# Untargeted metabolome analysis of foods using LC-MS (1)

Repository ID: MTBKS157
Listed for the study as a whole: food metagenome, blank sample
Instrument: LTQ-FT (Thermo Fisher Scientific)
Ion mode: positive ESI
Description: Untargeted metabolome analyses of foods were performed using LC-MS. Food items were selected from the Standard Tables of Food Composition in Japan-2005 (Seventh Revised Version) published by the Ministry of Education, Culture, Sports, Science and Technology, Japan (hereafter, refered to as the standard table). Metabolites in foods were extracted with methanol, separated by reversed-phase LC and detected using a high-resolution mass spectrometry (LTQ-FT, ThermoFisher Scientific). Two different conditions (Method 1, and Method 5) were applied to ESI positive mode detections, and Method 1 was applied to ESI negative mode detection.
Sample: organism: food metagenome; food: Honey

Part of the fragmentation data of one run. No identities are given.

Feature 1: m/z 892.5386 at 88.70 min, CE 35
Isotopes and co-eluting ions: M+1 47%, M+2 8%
Tall, >50%: 875.2965
Medium, 15-50%: 313.2216; 593.3564; 771.4808
Short, <15%: 415.3090; 417.2224; 529.2297; 639.3048; 738.6365; 831.2836

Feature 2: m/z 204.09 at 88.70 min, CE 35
Tall, >50%: 113.9102; 167.9440
Medium, 15-50%: 95.9404; 125.9314; 137.9516; 143.9638; 155.9325; 185.9784
Short, <15%: 126.9641; 149.9724

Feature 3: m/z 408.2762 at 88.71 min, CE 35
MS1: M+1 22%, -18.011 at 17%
Tall, >50%: 390.2417
Medium, 15-50%: 263.0238; 303.2182; 337.3323; 340.8791; 358.7884; 391.1752
Short, <15%: 332.2144; 354.9857; 383.6723

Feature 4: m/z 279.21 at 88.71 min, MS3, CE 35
Tall, >50%: 221.2275; 261.2665
Medium, 15-50%: 108.9664; 169.0134; 175.1359; 183.1546; 237.1671; 243.2316
Short, <15%: 114.8976; 203.1188

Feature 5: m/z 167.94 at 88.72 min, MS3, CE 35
Tall, >50%: 110.0195; 125.9238; 149.9592
Medium, 15-50%: 122.0188; 138.0052
Short, <15%: 123.9134; 126.8962

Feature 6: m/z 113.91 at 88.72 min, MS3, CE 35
Tall, >50%: 95.9458

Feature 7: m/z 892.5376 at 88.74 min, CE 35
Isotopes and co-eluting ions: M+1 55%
Tall, >50%: 875.3840
Medium, 15-50%: 771.2133
Short, <15%: 311.2996; 417.0356; 589.5438; 683.2558; 725.1443; 746.4359; 769.2495; 831.4296

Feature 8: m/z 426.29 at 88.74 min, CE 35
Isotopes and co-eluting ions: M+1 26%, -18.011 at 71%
Tall, >50%: 408.3967
Medium, 15-50%: 296.0744; 303.3289; 391.8054; 407.7653; 409.4008
Short, <15%: 232.8750; 281.0726; 316.0883; 339.2826

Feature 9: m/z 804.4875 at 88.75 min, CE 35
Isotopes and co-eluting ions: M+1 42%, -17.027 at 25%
Tall, >50%: 787.2685
Short, <15%: 353.3017; 373.1659; 397.0413; 417.1346; 567.4319; 637.3129; 657.8235; 683.2353

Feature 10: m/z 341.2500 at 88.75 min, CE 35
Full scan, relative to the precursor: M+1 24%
Tall, >50%: 325.2619
Short, <15%: 165.2025; 301.1785; 307.1373

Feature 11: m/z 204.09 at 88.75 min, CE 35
Tall, >50%: 113.9670; 167.9729
Medium, 15-50%: 125.9636; 138.0199; 155.9209; 186.0602
Short, <15%: 95.8613; 126.9709; 143.9353; 149.9437

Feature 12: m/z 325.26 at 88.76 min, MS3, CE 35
Tall, >50%: 307.2883
Medium, 15-50%: 247.1784
Short, <15%: 109.1465; 121.0162; 128.9349; 143.0343; 171.1545; 227.2726; 249.2003; 289.2243

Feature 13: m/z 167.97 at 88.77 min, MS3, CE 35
Tall, >50%: 109.9904; 150.0068
Medium, 15-50%: 125.9851; 137.9775
Short, <15%: 95.9927; 121.9349; 126.9860; 139.9157

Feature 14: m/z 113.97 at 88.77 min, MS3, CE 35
Tall, >50%: 95.8593

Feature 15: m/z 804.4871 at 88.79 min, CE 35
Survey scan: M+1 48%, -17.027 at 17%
Tall, >50%: 787.2216
Short, <15%: 237.1199; 249.2016; 263.2272; 312.9722; 347.7640; 419.1716; 567.2454; 637.7535; 683.1845

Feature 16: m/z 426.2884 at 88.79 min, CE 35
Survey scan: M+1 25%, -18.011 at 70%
Tall, >50%: 408.2008
Medium, 15-50%: 409.3153
Short, <15%: 155.0024; 257.1517; 297.2835; 304.9430; 324.1366; 371.0721; 373.1548; 385.1706

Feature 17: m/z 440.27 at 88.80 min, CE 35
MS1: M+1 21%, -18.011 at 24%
Tall, >50%: 353.2768; 404.9593; 422.0406
Medium, 15-50%: 282.2820; 283.2711; 313.2729; 391.3753; 403.7755; 422.8389; 430.9027

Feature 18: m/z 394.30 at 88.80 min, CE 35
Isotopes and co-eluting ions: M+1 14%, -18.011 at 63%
Tall, >50%: 137.1094; 334.9286; 362.4335
Medium, 15-50%: 143.0283; 227.9120; 283.3232; 336.3985; 344.8112; 353.2250; 377.6936

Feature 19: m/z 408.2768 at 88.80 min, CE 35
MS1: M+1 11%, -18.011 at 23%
Tall, >50%: 390.1905
Medium, 15-50%: 179.1369; 265.3043; 358.1071; 358.8334
Short, <15%: 205.0105; 213.0030; 240.8809; 281.2022; 388.2542

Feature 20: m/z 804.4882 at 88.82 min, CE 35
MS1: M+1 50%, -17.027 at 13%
Tall, >50%: 787.2988
Medium, 15-50%: 683.2737
Short, <15%: 311.0095; 353.2811; 416.6563; 549.0341; 743.5633

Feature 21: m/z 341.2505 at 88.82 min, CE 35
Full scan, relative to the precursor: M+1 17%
Tall, >50%: 323.3675
Short, <15%: 121.0479; 247.1691; 305.3016

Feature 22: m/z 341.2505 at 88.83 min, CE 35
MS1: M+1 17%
Tall, >50%: 325.2598
Short, <15%: 294.1839; 301.1843; 307.1285

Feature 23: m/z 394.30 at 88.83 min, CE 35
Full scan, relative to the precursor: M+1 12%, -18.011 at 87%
Tall, >50%: 341.2578; 375.9844; 377.3690
Medium, 15-50%: 123.1160; 212.9409; 232.9427; 266.2517; 308.0143; 358.2115; 378.2296

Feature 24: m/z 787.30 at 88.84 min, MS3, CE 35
Tall, >50%: 397.0311; 417.0289; 458.2380; 463.2727; 593.4286; 683.0915; 743.3165
Medium, 15-50%: 295.3516; 383.3080; 681.2343

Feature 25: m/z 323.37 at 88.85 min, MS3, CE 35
Tall, >50%: 168.9563; 183.1243; 305.2056
Medium, 15-50%: 196.9468
Short, <15%: 103.0174; 139.2829; 179.2362; 191.1994; 287.5284; 295.2460

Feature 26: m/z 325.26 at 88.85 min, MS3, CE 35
Tall, >50%: 247.2852; 307.2797
Short, <15%: 130.9887; 136.9264; 169.0404; 171.0188; 185.1510; 225.0997; 294.2660; 297.3308

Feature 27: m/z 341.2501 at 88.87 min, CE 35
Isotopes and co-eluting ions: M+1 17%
Tall, >50%: 323.2733
Short, <15%: 142.9919; 305.3445

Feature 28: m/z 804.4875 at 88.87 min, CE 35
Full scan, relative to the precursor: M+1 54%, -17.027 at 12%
Tall, >50%: 787.2215; 788.3714
Short, <15%: 373.8390; 417.0077; 418.1519; 492.4329; 507.6743; 636.6850; 683.4363; 759.5386

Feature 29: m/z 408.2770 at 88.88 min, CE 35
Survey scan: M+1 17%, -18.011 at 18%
Tall, >50%: 390.2738
Medium, 15-50%: 341.1684; 349.1641; 373.3347
Short, <15%: 203.9828; 289.9883; 316.3697; 359.3592; 391.3501; 398.6711

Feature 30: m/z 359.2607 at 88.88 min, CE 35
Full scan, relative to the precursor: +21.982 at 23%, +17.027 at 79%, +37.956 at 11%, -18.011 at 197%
Tall, >50%: 341.3138
Medium, 15-50%: 251.2143
Short, <15%: 247.2162; 265.2328; 323.3091

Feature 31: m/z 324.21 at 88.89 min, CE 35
Tall, >50%: 268.1599

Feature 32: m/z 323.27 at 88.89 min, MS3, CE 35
Tall, >50%: 183.0803; 305.3667
Medium, 15-50%: 168.9822; 197.0757; 247.1848
Short, <15%: 211.1019; 241.3826; 245.1531; 287.1771; 295.1045

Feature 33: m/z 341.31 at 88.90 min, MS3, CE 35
Tall, >50%: 323.2634
Medium, 15-50%: 159.0140; 172.9847; 233.1680; 247.0379; 251.3228; 285.0536
Short, <15%: 187.2892; 279.3245; 298.5140

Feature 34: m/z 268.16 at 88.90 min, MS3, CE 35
Tall, >50%: 212.0542
Short, <15%: 252.2332

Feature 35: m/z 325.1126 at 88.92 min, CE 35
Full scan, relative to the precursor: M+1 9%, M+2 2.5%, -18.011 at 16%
Tall, >50%: 268.1548; 288.8931
Medium, 15-50%: 269.2375; 307.2009
Short, <15%: 162.8996; 212.0739; 247.1745; 252.9323; 258.8063; 271.1202

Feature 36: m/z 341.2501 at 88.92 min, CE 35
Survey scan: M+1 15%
Tall, >50%: 323.2427
Short, <15%: 187.0119; 305.2192

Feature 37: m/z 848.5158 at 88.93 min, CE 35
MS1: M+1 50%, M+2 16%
Tall, >50%: 831.2103
Medium, 15-50%: 727.2875
Short, <15%: 352.9359; 373.3034; 593.2850; 681.0495; 699.3607; 787.2281; 812.9740; 829.8682

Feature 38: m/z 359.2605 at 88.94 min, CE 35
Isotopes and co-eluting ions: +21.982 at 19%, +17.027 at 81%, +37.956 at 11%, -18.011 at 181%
Tall, >50%: 341.2662
Medium, 15-50%: 251.2490
Short, <15%: 186.0840; 265.3210; 323.2897

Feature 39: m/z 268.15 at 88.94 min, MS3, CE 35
Tall, >50%: 212.0760
Short, <15%: 213.0610; 252.2193

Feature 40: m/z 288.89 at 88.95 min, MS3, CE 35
Tall, >50%: 133.0404; 198.8976

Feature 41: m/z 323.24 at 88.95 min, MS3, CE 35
Tall, >50%: 183.0573; 305.1230
Medium, 15-50%: 168.9003; 195.1967; 197.2308; 245.3234; 281.5471; 287.1897; 295.4034; 307.4019

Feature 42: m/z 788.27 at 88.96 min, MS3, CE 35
Tall, >50%: 223.3525; 340.4062; 353.1440; 614.1349; 663.3554; 684.2442
Medium, 15-50%: 265.3982; 310.2044; 358.9722; 594.1462

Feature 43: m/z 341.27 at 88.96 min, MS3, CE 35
Tall, >50%: 251.3400; 323.2113
Medium, 15-50%: 120.8499; 172.7991; 187.1326; 233.2216; 247.2412
Short, <15%: 149.0150; 243.2672; 287.0335

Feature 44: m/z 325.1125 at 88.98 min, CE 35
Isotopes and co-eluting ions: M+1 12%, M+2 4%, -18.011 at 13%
Tall, >50%: 268.1918; 269.2179; 288.9947
Medium, 15-50%: 258.9253; 271.0412; 288.3008; 307.2017
Short, <15%: 144.9149; 162.7986; 252.8787

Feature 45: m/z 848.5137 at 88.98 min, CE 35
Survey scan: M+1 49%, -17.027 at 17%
Tall, >50%: 831.2789
Short, <15%: 373.1848; 416.9888; 442.9454; 549.2194; 593.1218; 635.5967; 699.0966; 727.2984; 831.8865

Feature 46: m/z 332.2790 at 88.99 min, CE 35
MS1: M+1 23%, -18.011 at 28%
Tall, >50%: 227.1201; 279.1796; 314.0647; 315.0964
Medium, 15-50%: 189.2372; 283.0321; 297.0871
Short, <15%: 95.0408; 167.1291; 261.0757

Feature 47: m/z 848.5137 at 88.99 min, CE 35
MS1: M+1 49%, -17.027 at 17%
Tall, >50%: 831.2748; 832.3000
Short, <15%: 311.3735; 373.0888; 417.0620; 489.3489; 727.2960; 728.5056; 743.2754; 787.3518

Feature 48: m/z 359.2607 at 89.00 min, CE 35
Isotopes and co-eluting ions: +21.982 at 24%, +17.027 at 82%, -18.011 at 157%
Tall, >50%: 341.2704
Medium, 15-50%: 251.2555
Short, <15%: 247.1522; 265.1968; 323.2895

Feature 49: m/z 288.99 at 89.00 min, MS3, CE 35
Tall, >50%: 253.0170
Medium, 15-50%: 162.9032; 241.0063; 271.3290
Short, <15%: 94.9839; 120.9110; 134.9267; 159.0856; 231.8262

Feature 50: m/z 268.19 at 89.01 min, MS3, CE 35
Tall, >50%: 212.0277
Short, <15%: 213.3754; 253.1182

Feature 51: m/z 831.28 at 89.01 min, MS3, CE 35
Tall, >50%: 417.0433; 727.2967; 787.5040
Medium, 15-50%: 386.9322; 461.2829; 743.4872
Short, <15%: 353.2767

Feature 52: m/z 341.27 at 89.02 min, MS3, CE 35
Tall, >50%: 173.1290; 233.3686; 251.4167
Medium, 15-50%: 132.8062; 169.0698; 186.8208; 209.1584; 247.3294; 285.2603; 323.3117

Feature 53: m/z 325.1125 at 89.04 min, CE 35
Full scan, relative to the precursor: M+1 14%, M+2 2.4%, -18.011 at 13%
Tall, >50%: 268.1147; 289.0028
Medium, 15-50%: 269.1554; 307.1699
Short, <15%: 144.8241; 212.0822; 253.0723; 271.0792; 288.3458

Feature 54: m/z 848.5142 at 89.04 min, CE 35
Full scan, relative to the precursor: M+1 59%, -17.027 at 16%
Tall, >50%: 831.2520
Short, <15%: 373.1527; 417.0127; 453.3908; 484.9000; 549.2626; 593.4996; 727.1611; 787.2977; 838.6839

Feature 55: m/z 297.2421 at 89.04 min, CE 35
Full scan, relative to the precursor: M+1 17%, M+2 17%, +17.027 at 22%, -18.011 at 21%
Tall, >50%: 279.2273
Medium, 15-50%: 239.2221
Short, <15%: 139.0714; 197.0095; 199.1012; 211.0616; 221.1643; 225.0285; 237.1211; 261.2793

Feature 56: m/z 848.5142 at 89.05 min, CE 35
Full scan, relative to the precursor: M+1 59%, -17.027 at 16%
Tall, >50%: 831.3437; 832.3437
Short, <15%: 313.1655; 373.2318; 417.0538; 549.1679; 727.2614; 743.2819; 788.4204; 830.7117

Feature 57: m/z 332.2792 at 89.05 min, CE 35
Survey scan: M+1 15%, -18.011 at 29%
Tall, >50%: 239.1780; 314.1965; 315.1928
Medium, 15-50%: 160.8732; 223.0388; 227.2603; 283.1921; 322.9656
Short, <15%: 273.2791; 279.2611

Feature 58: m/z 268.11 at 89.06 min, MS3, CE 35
Tall, >50%: 212.1387

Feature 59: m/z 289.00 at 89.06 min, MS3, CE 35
Tall, >50%: 222.9134; 229.2276; 253.1689; 271.0891
Medium, 15-50%: 205.0404; 235.0886

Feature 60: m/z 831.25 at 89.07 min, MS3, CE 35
Tall, >50%: 295.0699; 373.3240; 596.5951
Medium, 15-50%: 249.4218; 321.4333; 326.9410; 356.4565; 417.1385
Short, <15%: 743.4796

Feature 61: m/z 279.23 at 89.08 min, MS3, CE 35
Tall, >50%: 221.2289; 261.2874
Medium, 15-50%: 97.1043; 121.1337; 135.2839; 173.2084; 175.1837; 201.2316; 202.9928; 243.0608

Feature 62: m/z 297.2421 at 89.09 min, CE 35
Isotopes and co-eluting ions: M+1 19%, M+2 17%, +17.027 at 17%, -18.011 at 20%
Tall, >50%: 279.2087
Medium, 15-50%: 239.1203
Short, <15%: 168.9872; 196.8987; 211.1425; 221.2163; 225.0726; 237.1536; 243.1890; 261.1777

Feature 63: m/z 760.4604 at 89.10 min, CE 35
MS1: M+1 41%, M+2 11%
Tall, >50%: 743.2560
Short, <15%: 311.0831; 373.0296; 418.2318; 639.3039; 655.3358; 742.1265

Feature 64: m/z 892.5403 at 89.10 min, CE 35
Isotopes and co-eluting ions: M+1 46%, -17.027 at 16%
Tall, >50%: 875.2840
Medium, 15-50%: 771.3069
Short, <15%: 311.2933; 329.2626; 373.2986; 417.2071; 566.9290; 743.1404; 831.3655; 884.3520

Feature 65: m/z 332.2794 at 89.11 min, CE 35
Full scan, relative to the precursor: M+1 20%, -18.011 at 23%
Tall, >50%: 279.3171; 314.2534
Medium, 15-50%: 169.9234; 181.0067; 209.2198; 213.1722; 225.1124; 227.2423; 265.1613; 315.2803

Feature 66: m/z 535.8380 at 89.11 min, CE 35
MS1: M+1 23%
Tall, >50%: 517.3212
Medium, 15-50%: 169.0124; 271.1229; 340.2218; 361.9997; 424.3300; 461.3129; 503.3548
Short, <15%: 207.2536; 369.3246

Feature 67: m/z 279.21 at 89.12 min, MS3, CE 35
Tall, >50%: 221.1881; 261.1786
Medium, 15-50%: 94.8659; 109.0378; 122.9270; 135.1181; 147.0660; 179.1488; 183.1779; 243.3089

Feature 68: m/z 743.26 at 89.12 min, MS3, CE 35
Tall, >50%: 339.4149; 578.4692
Medium, 15-50%: 221.0706; 225.1431; 311.1294; 639.1547; 655.3561

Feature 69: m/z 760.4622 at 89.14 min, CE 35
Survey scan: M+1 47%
Tall, >50%: 743.2805
Short, <15%: 373.3204; 639.2854; 655.4168; 699.2114; 742.6107

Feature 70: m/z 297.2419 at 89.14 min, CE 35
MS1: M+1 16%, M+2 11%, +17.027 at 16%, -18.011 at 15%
Tall, >50%: 279.2458
Short, <15%: 137.0594; 183.0543; 211.0247; 221.1680; 225.0880; 237.1509; 239.2730; 255.2164; 261.1081

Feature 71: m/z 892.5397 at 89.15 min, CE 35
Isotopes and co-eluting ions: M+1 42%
Tall, >50%: 875.3164
Short, <15%: 353.1317; 373.1636; 567.3729; 637.1683; 727.2828; 742.9409; 771.1134; 813.3431; 831.4473

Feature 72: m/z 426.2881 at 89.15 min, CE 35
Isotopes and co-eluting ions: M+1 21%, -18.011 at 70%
Tall, >50%: 390.9687; 396.0239; 407.6815; 408.3536
Medium, 15-50%: 281.1493; 339.3666; 357.2150; 384.2667; 390.2084; 409.3022

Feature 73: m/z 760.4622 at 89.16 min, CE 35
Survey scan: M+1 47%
Tall, >50%: 744.3450
Medium, 15-50%: 640.2847; 742.8741
Short, <15%: 221.2448; 353.2369; 445.0779; 638.1340; 699.9752; 725.3953

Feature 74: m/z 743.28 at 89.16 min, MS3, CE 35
Tall, >50%: 224.9810; 313.2700; 372.9691; 533.1330
Medium, 15-50%: 221.2648; 251.2383; 419.4427; 507.3226; 551.1481; 639.3106

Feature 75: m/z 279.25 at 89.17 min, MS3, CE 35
Tall, >50%: 203.1646; 243.2435; 261.3596
Medium, 15-50%: 95.0547; 119.3280; 150.8421; 168.9562; 182.9546; 221.1542; 237.0370

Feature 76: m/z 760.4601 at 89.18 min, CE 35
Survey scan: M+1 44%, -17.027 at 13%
Tall, >50%: 743.3235
Short, <15%: 373.1577; 639.1366

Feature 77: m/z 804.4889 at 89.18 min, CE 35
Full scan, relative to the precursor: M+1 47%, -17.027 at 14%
Tall, >50%: 787.3570
Short, <15%: 315.3087; 373.3671; 683.2815; 699.5551; 743.1695; 786.1826

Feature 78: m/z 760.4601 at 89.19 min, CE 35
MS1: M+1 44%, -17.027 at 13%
Tall, >50%: 744.3453
Short, <15%: 384.8908; 446.0284; 640.3447; 656.2662; 700.3861; 725.3927; 743.6735

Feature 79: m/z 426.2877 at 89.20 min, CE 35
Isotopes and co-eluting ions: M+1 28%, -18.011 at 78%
Tall, >50%: 408.0436
Medium, 15-50%: 409.2019
Short, <15%: 158.9491; 189.0534; 281.3166; 321.2156; 380.0348; 381.8531; 386.2981; 391.3326

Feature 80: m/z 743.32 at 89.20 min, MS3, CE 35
Tall, >50%: 639.1819
Medium, 15-50%: 309.0108; 313.3630; 417.1243; 419.2490
Short, <15%: 221.0753; 359.8994; 593.3483; 595.2440; 639.8110

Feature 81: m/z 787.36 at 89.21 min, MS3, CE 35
Tall, >50%: 225.3008; 311.3132; 373.3239; 417.0117; 743.3759
Medium, 15-50%: 249.1084; 267.3414; 341.8922; 507.3353
Short, <15%: 682.8491

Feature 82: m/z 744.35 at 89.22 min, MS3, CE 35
Tall, >50%: 222.4272; 726.1570
Medium, 15-50%: 463.3660

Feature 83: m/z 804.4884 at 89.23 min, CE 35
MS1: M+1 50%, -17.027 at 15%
Tall, >50%: 787.3000
Short, <15%: 311.2391; 313.2570; 373.0407; 549.1518; 551.4717; 683.3237; 699.3946; 743.0810; 769.4656

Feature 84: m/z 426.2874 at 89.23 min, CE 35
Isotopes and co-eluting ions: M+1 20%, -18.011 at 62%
Tall, >50%: 250.3107; 366.3952; 408.3214
Medium, 15-50%: 277.9945; 357.2996; 372.1373; 390.0463; 391.2859
Short, <15%: 261.9057; 339.2494

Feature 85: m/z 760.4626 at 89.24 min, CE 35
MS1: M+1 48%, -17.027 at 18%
Tall, >50%: 744.2413
Short, <15%: 373.9089; 639.1144; 640.3227; 656.4554; 743.1740

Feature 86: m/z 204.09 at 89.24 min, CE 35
Tall, >50%: 113.9782; 167.9947
Medium, 15-50%: 95.9588; 126.0221; 138.0114; 155.9155; 186.0609
Short, <15%: 143.9839; 145.0655; 149.9869

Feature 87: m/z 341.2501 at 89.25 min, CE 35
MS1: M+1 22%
Tall, >50%: 325.2821
Short, <15%: 301.3361; 307.2650

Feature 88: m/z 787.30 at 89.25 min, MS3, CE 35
Tall, >50%: 313.4742; 353.4056; 373.0663; 535.1666; 593.1891
Medium, 15-50%: 533.3189; 563.7707; 683.4854; 743.1888; 750.3940

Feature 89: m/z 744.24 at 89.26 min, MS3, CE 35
Tall, >50%: 638.0583
Medium, 15-50%: 220.8126; 249.2584; 269.1447; 374.3957; 375.0806; 376.4503; 416.8351; 640.3734; 726.2870

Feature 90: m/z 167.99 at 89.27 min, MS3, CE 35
Tall, >50%: 109.9057; 125.9955; 150.0088
Medium, 15-50%: 127.0406; 138.0365
Short, <15%: 97.9755; 122.0640; 123.8085; 140.0708

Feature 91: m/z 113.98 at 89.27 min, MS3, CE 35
Tall, >50%: 95.9918

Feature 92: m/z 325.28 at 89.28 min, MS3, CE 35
Tall, >50%: 307.2911
Medium, 15-50%: 171.0817; 247.3067
Short, <15%: 185.1309; 195.0270; 198.3030; 199.2765; 266.9667; 281.3890; 297.4908

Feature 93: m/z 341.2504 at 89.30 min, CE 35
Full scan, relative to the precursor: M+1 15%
Tall, >50%: 323.2613
Short, <15%: 187.1580

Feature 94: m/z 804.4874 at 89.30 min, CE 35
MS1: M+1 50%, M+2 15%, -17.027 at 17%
Tall, >50%: 788.3443
Medium, 15-50%: 787.5381
Short, <15%: 373.3861; 374.2087; 683.2584; 684.3967; 744.4550

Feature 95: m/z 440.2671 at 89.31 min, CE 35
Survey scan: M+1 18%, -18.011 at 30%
Tall, >50%: 421.8705
Medium, 15-50%: 349.8573; 384.2665; 386.8853; 394.1738
Short, <15%: 186.9588; 274.2302; 279.2652; 313.0447; 405.1202

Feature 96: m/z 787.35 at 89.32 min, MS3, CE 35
Tall, >50%: 313.0208; 507.7656; 535.8041; 683.3112
Medium, 15-50%: 225.2306; 247.4344; 264.7948; 292.5111; 417.2722; 513.7028

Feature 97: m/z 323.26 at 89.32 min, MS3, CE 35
Tall, >50%: 182.9959; 305.3334
Medium, 15-50%: 168.9680; 197.0966; 247.2683; 287.2610
Short, <15%: 140.8534; 211.1014; 245.3122; 265.5137

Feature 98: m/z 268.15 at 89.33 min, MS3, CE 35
Tall, >50%: 212.1337
Short, <15%: 252.1942

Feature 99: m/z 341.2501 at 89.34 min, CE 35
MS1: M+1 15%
Tall, >50%: 323.2495

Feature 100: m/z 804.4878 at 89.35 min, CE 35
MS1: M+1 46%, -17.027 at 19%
Tall, >50%: 787.3011; 788.2747
Short, <15%: 374.2234; 397.0828; 417.1460; 683.3115; 684.2648; 699.3169; 700.3695; 744.1610

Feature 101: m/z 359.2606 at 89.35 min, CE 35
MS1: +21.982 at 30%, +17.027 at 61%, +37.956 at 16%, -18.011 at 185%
Tall, >50%: 341.2611
Medium, 15-50%: 251.2339
Short, <15%: 247.3074; 265.2572; 323.2258

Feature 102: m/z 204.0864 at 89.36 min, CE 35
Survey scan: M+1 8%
Tall, >50%: 113.9904; 167.9646
Medium, 15-50%: 125.9660; 138.0225; 144.0130; 156.0181; 185.9286
Short, <15%: 95.9986; 127.0078; 149.9601

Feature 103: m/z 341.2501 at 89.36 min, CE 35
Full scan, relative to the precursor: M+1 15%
Tall, >50%: 325.2178
Short, <15%: 307.2639; 326.3126

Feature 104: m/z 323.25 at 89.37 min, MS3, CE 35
Tall, >50%: 183.0966; 305.2114
Medium, 15-50%: 169.1078; 197.0637; 205.2208; 245.3826; 247.2511; 295.3140
Short, <15%: 181.1929; 287.1974

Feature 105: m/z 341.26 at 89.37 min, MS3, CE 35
Tall, >50%: 233.1527; 251.2257; 323.4966
Medium, 15-50%: 123.0047; 159.0668; 209.1027; 245.2946; 256.9921; 299.0852; 299.7266

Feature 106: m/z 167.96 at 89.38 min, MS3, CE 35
Tall, >50%: 109.9374; 126.0040; 150.0411
Medium, 15-50%: 137.8260
Short, <15%: 69.1311; 84.7875; 123.9175

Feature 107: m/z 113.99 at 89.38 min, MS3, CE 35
Tall, >50%: 95.9488

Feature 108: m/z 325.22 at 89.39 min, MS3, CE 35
Tall, >50%: 307.1951
Short, <15%: 94.9700; 171.0221; 173.2209; 185.1955; 227.1435; 247.2421; 249.2872; 279.2012; 289.2214

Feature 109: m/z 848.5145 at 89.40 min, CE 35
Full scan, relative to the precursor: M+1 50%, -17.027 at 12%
Tall, >50%: 831.3109
Short, <15%: 373.0814; 397.2516; 639.2676; 727.3715; 743.4866; 787.3632

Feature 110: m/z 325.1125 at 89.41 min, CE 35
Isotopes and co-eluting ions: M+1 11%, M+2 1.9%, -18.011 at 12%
Tall, >50%: 268.1198; 269.1852; 288.9148
Medium, 15-50%: 271.0247; 288.2934; 307.1725
Short, <15%: 162.8069; 211.9868; 217.2119; 258.7927

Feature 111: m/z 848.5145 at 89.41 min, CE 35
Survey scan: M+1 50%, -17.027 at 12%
Tall, >50%: 831.2906; 832.4288
Short, <15%: 353.2673; 373.1599; 507.0122; 592.8964; 726.8039; 727.4379; 728.2752; 787.4501

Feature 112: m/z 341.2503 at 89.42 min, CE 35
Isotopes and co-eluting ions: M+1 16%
Tall, >50%: 323.3491
Short, <15%: 247.2101; 305.3133

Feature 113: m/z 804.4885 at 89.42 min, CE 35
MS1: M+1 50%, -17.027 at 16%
Tall, >50%: 787.4056; 788.3742
Medium, 15-50%: 684.1530
Short, <15%: 353.2328; 373.2605; 374.2476; 417.3268; 683.2591; 743.4205; 744.4979

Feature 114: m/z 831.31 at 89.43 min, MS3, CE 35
Tall, >50%: 727.4727
Medium, 15-50%: 373.2991; 396.8958; 478.9095; 529.7679; 683.8759; 813.3500
Short, <15%: 443.1324; 446.8748; 725.8155

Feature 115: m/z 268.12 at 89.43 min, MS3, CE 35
Tall, >50%: 211.9959
Short, <15%: 252.0699

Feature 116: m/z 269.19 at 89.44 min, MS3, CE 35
Tall, >50%: 213.1005
Medium, 15-50%: 212.1076
Short, <15%: 253.1917

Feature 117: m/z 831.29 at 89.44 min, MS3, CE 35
Tall, >50%: 727.5163; 743.4711; 795.7047
Medium, 15-50%: 265.8857; 350.8287; 417.1689; 453.2869; 460.8658; 621.1312; 681.0753

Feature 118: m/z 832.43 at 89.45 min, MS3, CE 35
Tall, >50%: 298.3012; 327.1323
Medium, 15-50%: 418.4120; 727.4539; 728.6492
